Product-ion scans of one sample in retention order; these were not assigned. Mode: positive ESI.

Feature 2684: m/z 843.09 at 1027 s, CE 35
[291.62, 30.8]
[379.35, 19.2]
[538.43, 87.2]
[588.55, 44.4]
[725.10, 100.0]
[777.41, 96.9]

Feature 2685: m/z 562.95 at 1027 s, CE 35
[340.20, 17.4]
[341.31, 15.3]
[414.06, 7.6]
[445.69, 6.8]
[454.13, 9.3]
[460.31, 7.1]
[461.21, 20.2]
[462.20, 11.4]
[466.24, 6.2]
[471.06, 9.7]
[472.34, 12.8]
[474.01, 17.2]
[490.44, 7.5]
[497.38, 6.2]
[502.69, 6.2]
[524.36, 13.5]
[544.22, 100.0]
[545.39, 13.6]

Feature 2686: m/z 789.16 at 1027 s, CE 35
[539.74, 59.3]
[614.43, 61.9]
[642.19, 53.6]
[671.03, 100.0]
[715.65, 69.2]

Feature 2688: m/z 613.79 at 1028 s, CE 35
[434.23, 26.3]
[467.46, 17.7]
[468.08, 34.6]
[473.56, 100.0]
[481.13, 22.1]
[482.22, 76.8]
[483.33, 14.9]
[493.99, 23.2]
[495.31, 56.6]
[496.19, 35.1]
[497.25, 30.9]
[514.90, 14.0]
[545.89, 46.5]
[552.98, 24.3]
[554.96, 33.7]
[555.90, 23.6]
[578.10, 49.7]
[595.54, 14.2]

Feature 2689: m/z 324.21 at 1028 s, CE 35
[212.11, 5.1]
[225.06, 6.4]
[268.23, 100.0]

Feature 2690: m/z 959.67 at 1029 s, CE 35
[504.72, 15.2]
[505.44, 33.0]
[826.76, 50.4]
[827.78, 100.0]
[844.28, 55.2]
[853.96, 71.3]
[886.04, 26.6]
[892.02, 58.5]
[920.99, 46.8]
[922.69, 43.1]

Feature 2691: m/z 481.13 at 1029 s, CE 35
[244.31, 24.1]
[249.18, 15.7]
[291.33, 14.6]
[334.85, 26.4]
[349.93, 63.6]
[363.25, 56.4]
[363.96, 33.9]
[366.21, 20.9]
[377.05, 27.1]
[381.09, 100.0]
[435.04, 18.1]
[436.86, 40.7]
[445.08, 22.3]
[446.36, 16.0]
[451.01, 29.6]
[463.12, 47.7]
[464.15, 13.8]
[465.36, 13.7]

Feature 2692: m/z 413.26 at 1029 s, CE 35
[273.14, 5.5]
[295.16, 5.5]
[298.26, 6.6]
[301.15, 100.0]
[353.39, 14.5]
[395.21, 9.6]
[396.64, 8.6]

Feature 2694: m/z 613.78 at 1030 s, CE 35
[348.98, 16.7]
[448.13, 27.0]
[464.52, 58.6]
[467.34, 64.2]
[484.06, 33.8]
[495.62, 76.0]
[496.81, 49.1]
[498.20, 31.3]
[523.01, 26.2]
[538.21, 100.0]
[545.96, 89.0]
[553.24, 36.6]
[554.14, 47.0]
[555.20, 96.9]
[555.85, 70.8]
[576.95, 34.8]
[595.11, 61.2]
[596.06, 95.8]

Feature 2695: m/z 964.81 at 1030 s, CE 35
[450.10, 25.4]
[501.37, 34.7]
[719.98, 22.8]
[849.21, 22.7]
[868.79, 100.0]
[905.75, 60.3]
[929.20, 69.8]
[934.88, 87.8]

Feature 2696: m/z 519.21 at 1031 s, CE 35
[306.96, 19.2]
[328.43, 27.7]
[372.72, 24.9]
[389.03, 41.6]
[390.09, 17.0]
[401.22, 37.9]
[403.54, 99.2]
[404.35, 31.0]
[414.38, 77.9]
[419.32, 13.8]
[421.55, 50.4]
[422.87, 13.8]
[429.25, 72.6]
[451.09, 38.9]
[458.11, 49.7]
[462.34, 55.4]
[483.28, 100.0]
[501.26, 91.0]

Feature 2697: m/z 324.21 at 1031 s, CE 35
[225.07, 4.0]
[268.16, 100.0]

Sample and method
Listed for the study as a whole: food metagenome, blank sample
Acquired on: LTQ-FT (Thermo Fisher Scientific)
Sample: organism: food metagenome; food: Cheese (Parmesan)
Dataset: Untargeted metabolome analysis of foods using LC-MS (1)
